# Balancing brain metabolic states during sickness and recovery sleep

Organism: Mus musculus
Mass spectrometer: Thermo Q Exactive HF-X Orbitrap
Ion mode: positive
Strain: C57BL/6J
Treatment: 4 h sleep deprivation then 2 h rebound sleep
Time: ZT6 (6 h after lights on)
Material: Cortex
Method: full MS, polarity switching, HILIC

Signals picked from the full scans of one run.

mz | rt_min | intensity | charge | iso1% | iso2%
433.8964 | 13.72 | 2.6e6 | - | - | -
132.1019 | 13.72 | 2.4e6 | - | - | -
114.0662 | 13.72 | 2.1e6 | - | - | -
98.9842 | 13.72 | 1.5e6 | - | - | -
274.9591 | 13.72 | 1.3e6 | - | - | -
609.8603 | 13.72 | 3.8e5 | - | - | -
122.0762 | 13.74 | 3.4e5 | - | - | -
434.8917 | 13.76 | 4.6e5 | - | - | -
212.1027 | 13.76 | 2.9e5 | - | - | -
417.8651 | 13.78 | 1.2e6 | - | - | -
593.8285 | 13.78 | 3.9e5 | - | - | -
193.9931 | 13.79 | 3.0e5 | - | - | -
352.8812 | 13.79 | 2.7e5 | - | - | -
176.9518 | 13.81 | 9.1e5 | - | - | -
212.0701 | 13.81 | 3.9e5 | - | - | -
193.9760 | 13.81 | 3.2e5 | - | - | -
339.9031 | 13.81 | 2.7e5 | - | - | -
95.9965 | 13.81 | 2.4e5 | - | - | -
135.1015 | 13.83 | 3.1e6 | - | - | -
689.8264 | 13.83 | 9.3e5 | - | - | -
672.7997 | 13.83 | 7.2e5 | - | - | -
513.8627 | 13.85 | 3.1e6 | - | - | -
354.9253 | 13.85 | 1.3e6 | - | - | -
848.7637 | 13.85 | 8.0e5 | - | - | -
177.1021 | 13.87 | 3.9e5 | - | - | -
496.8362 | 13.87 | 3.5e5 | - | - | -
122.0811 | 13.89 | 2.7e6 | - | - | -
171.1128 | 13.89 | 2.7e6 | - | - | -
114.0662 | 13.91 | 2.0e6 | - | - | -
130.0975 | 13.93 | 3.5e5 | - | - | -
122.0812 | 13.94 | 2.7e6 | - | - | -
160.0757 | 13.94 | 1.0e6 | 1 | 11 | -
176.9902 | 13.94 | 8.7e5 | - | - | -
184.1303 | 13.94 | 4.4e5 | - | - | -
194.0194 | 13.94 | 3.4e5 | - | - | -
352.9885 | 13.94 | 3.3e5 | - | - | -
158.0924 | 13.94 | 3.0e5 | - | - | -
212.0891 | 13.96 | 4.8e5 | - | - | -
184.1239 | 14.00 | 1.1e6 | - | - | -
176.9903 | 14.00 | 8.8e5 | - | - | -
176.1161 | 14.00 | 4.2e5 | - | - | -
124.0968 | 14.02 | 2.3e6 | - | - | -
186.1335 | 14.02 | 2.7e5 | - | - | -
196.0803 | 14.02 | 2.4e5 | - | - | -
193.9934 | 14.06 | 3.0e5 | - | - | -
98.9842 | 14.11 | 1.5e6 | - | - | -
176.9524 | 14.11 | 9.1e5 | - | - | -
212.0703 | 14.11 | 3.7e5 | - | - | -
193.9762 | 14.11 | 3.2e5 | - | - | -
352.8816 | 14.13 | 3.3e5 | - | - | -
236.9378 | 14.13 | 3.2e5 | - | - | -
198.9532 | 14.15 | 3.7e6 | - | - | -
171.1128 | 14.15 | 2.5e6 | - | - | -
132.1019 | 14.17 | 2.6e6 | - | - | -
122.0812 | 14.19 | 2.9e6 | - | - | -
95.9965 | 14.19 | 2.4e5 | - | - | -
176.9669 | 14.21 | 9.4e5 | - | - | -
176.9898 | 14.21 | 8.2e5 | - | - | -
352.9230 | 14.21 | 4.9e5 | - | - | -
193.9926 | 14.21 | 3.8e5 | - | - | -
98.9842 | 14.24 | 1.4e6 | - | - | -
176.9909 | 14.26 | 8.0e5 | - | - | -
213.0947 | 14.26 | 3.5e5 | - | - | -
104.0706 | 14.30 | 5.0e6 | - | - | -
194.0845 | 14.30 | 4.4e6 | - | - | -
124.0870 | 14.30 | 1.6e6 | - | - | -
176.9523 | 14.30 | 8.3e5 | - | - | -
352.8815 | 14.30 | 3.0e5 | - | - | -
171.1128 | 14.32 | 2.6e6 | - | - | -
193.9929 | 14.36 | 3.6e5 | - | - | -
124.0968 | 14.37 | 2.0e6 | - | - | -
176.9673 | 14.37 | 8.9e5 | - | - | -
176.9899 | 14.37 | 8.8e5 | - | - | -
352.9231 | 14.37 | 4.9e5 | - | - | -
212.0894 | 14.37 | 4.4e5 | - | - | -
212.1198 | 14.37 | 3.9e5 | - | - | -
352.9889 | 14.37 | 3.3e5 | - | - | -
194.0196 | 14.37 | 3.2e5 | - | - | -
98.9841 | 14.39 | 1.6e6 | - | - | -
176.9769 | 14.39 | 7.0e5 | - | - | -
194.0043 | 14.39 | 2.6e5 | - | - | -
198.9532 | 14.41 | 3.9e6 | - | - | -
114.0662 | 14.43 | 2.1e6 | - | - | -
176.9668 | 14.43 | 9.0e5 | - | - | -
902.7947 | 14.43 | 3.3e5 | - | - | -
132.1019 | 14.47 | 2.2e6 | - | - | -
152.1281 | 14.47 | 1.7e6 | - | - | -
176.9521 | 14.47 | 7.9e5 | - | - | -
212.0699 | 14.47 | 3.7e5 | - | - | -
352.9872 | 14.52 | 3.2e5 | - | - | -
135.1016 | 14.54 | 2.7e6 | - | - | -
124.0969 | 14.54 | 1.9e6 | - | - | -
122.0811 | 14.56 | 2.9e6 | - | - | -
176.9674 | 14.56 | 8.7e5 | - | - | -
132.1019 | 14.58 | 2.2e6 | - | - | -
193.9936 | 14.58 | 3.5e5 | - | - | -
193.9761 | 14.58 | 3.3e5 | - | - | -
193.9930 | 14.58 | 3.0e5 | - | - | -
176.9670 | 14.60 | 8.6e5 | - | - | -
176.9522 | 14.60 | 8.5e5 | - | - | -
352.8809 | 14.60 | 3.3e5 | - | - | -
198.9532 | 14.62 | 4.0e6 | - | - | -
536.8845 | 14.64 | 6.7e5 | - | - | -
194.0845 | 14.67 | 4.0e6 | - | - | -
176.9901 | 14.67 | 8.0e5 | - | - | -
352.9477 | 14.67 | 4.7e5 | - | - | -
124.0968 | 14.69 | 2.1e6 | - | - | -
98.9842 | 14.69 | 1.7e6 | - | - | -
904.7702 | 14.71 | 7.8e5 | - | - | -
352.9245 | 14.71 | 4.9e5 | - | - | -
176.9664 | 14.73 | 8.4e5 | - | - | -
124.0869 | 14.75 | 1.5e6 | - | - | -
176.9517 | 14.75 | 8.0e5 | - | - | -
212.0699 | 14.75 | 3.6e5 | - | - | -
212.1026 | 14.75 | 3.1e5 | - | - | -
114.0662 | 14.77 | 2.3e6 | - | - | -
176.9885 | 14.77 | 4.9e5 | - | - | -
171.1128 | 14.81 | 2.6e6 | - | - | -
98.9842 | 14.81 | 1.5e6 | - | - | -
176.9667 | 14.81 | 9.6e5 | - | - | -
193.9925 | 14.81 | 3.4e5 | - | - | -
135.1015 | 14.82 | 2.9e6 | - | - | -
176.9902 | 14.82 | 8.2e5 | - | - | -
132.1019 | 14.90 | 2.5e6 | - | - | -
176.9518 | 14.90 | 7.9e5 | - | - | -
176.9885 | 14.90 | 3.6e5 | - | - | -
122.0812 | 14.94 | 2.9e6 | - | - | -
171.1128 | 14.94 | 2.6e6 | - | - | -
193.9926 | 14.94 | 3.5e5 | - | - | -
194.0845 | 14.99 | 4.4e6 | - | - | -
124.0968 | 15.05 | 2.2e6 | - | - | -
119.0855 | 15.05 | 3.9e5 | - | - | -
212.0694 | 15.05 | 3.3e5 | - | - | -
135.1015 | 15.07 | 2.8e6 | - | - | -
152.1281 | 15.07 | 1.6e6 | - | - | -
176.9510 | 15.07 | 5.9e5 | - | - | -
193.9928 | 15.09 | 2.9e5 | - | - | -
176.9908 | 15.11 | 8.5e5 | - | - | -
194.0205 | 15.12 | 2.4e5 | - | - | -
122.0811 | 15.14 | 2.8e6 | - | - | -
176.9522 | 15.14 | 7.6e5 | - | - | -
212.0696 | 15.14 | 3.6e5 | - | - | -
193.9759 | 15.14 | 2.8e5 | - | - | -
728.8066 | 15.18 | 9.2e5 | - | - | -
352.9474 | 15.18 | 4.6e5 | - | - | -
135.1015 | 15.20 | 3.0e6 | - | - | -
193.9929 | 15.20 | 3.4e5 | - | - | -
176.9501 | 15.22 | 2.8e5 | - | - | -
198.9532 | 15.26 | 4.4e6 | - | - | -
176.9911 | 15.26 | 6.5e5 | - | - | -
212.0894 | 15.26 | 4.5e5 | - | - | -
176.9668 | 15.27 | 9.2e5 | - | - | -
176.9756 | 15.31 | 7.7e5 | - | - | -
352.9471 | 15.31 | 4.0e5 | - | - | -
124.0968 | 15.33 | 2.1e6 | - | - | -
411.9175 | 15.35 | 4.0e5 | - | - | -
193.9927 | 15.35 | 3.2e5 | - | - | -
194.0206 | 15.35 | 2.5e5 | - | - | -
171.1128 | 15.37 | 2.6e6 | - | - | -
194.0845 | 15.39 | 4.2e6 | - | - | -
122.0811 | 15.39 | 2.6e6 | - | - | -
552.8445 | 15.39 | 2.0e6 | - | - | -
98.9842 | 15.39 | 1.5e6 | - | - | -
394.8911 | 15.39 | 8.8e5 | - | - | -
253.9644 | 15.39 | 2.5e5 | - | - | -
217.9978 | 15.42 | 4.1e6 | - | - | -
135.1016 | 15.42 | 3.2e6 | - | - | -
176.9898 | 15.42 | 7.5e5 | - | - | -
212.1195 | 15.42 | 3.7e5 | - | - | -
176.9792 | 15.42 | 2.9e5 | - | - | -
176.9529 | 15.46 | 6.9e5 | - | - | -
212.0709 | 15.46 | 3.4e5 | - | - | -
193.9767 | 15.46 | 2.5e5 | - | - | -
176.9667 | 15.48 | 9.7e5 | - | - | -
352.8818 | 15.48 | 2.9e5 | - | - | -
194.0846 | 15.50 | 4.3e6 | - | - | -
98.9842 | 15.54 | 1.5e6 | - | - | -
352.9225 | 15.54 | 5.5e5 | - | - | -
352.9479 | 15.54 | 4.0e5 | - | - | -
176.9529 | 15.57 | 7.1e5 | - | - | -
352.8831 | 15.57 | 2.7e5 | - | - | -
254.9483 | 15.59 | 4.5e5 | - | - | -
552.8568 | 15.61 | 5.7e5 | - | - | -
214.9271 | 15.61 | 5.2e5 | - | - | -
193.9931 | 15.61 | 3.2e5 | - | - | -
217.9978 | 15.63 | 4.2e6 | - | - | -
152.1282 | 15.63 | 1.7e6 | - | - | -
235.9663 | 15.63 | 5.9e5 | - | - | -
212.1193 | 15.63 | 3.1e5 | - | - | -
176.9758 | 15.67 | 7.2e5 | - | - | -
176.9913 | 15.67 | 5.7e5 | - | - | -
194.0845 | 15.69 | 4.2e6 | - | - | -
124.0969 | 15.69 | 2.2e6 | - | - | -
176.9771 | 15.71 | 5.4e5 | - | - | -
212.1027 | 15.71 | 2.9e5 | - | - | -
550.8807 | 15.72 | 4.3e6 | 1 | 4 | 4
726.8455 | 15.72 | 1.6e6 | 1 | 5 | -
176.9676 | 15.72 | 8.1e5 | - | - | -
902.8096 | 15.72 | 4.8e5 | - | - | -
574.8266 | 15.72 | 4.1e5 | - | - | -
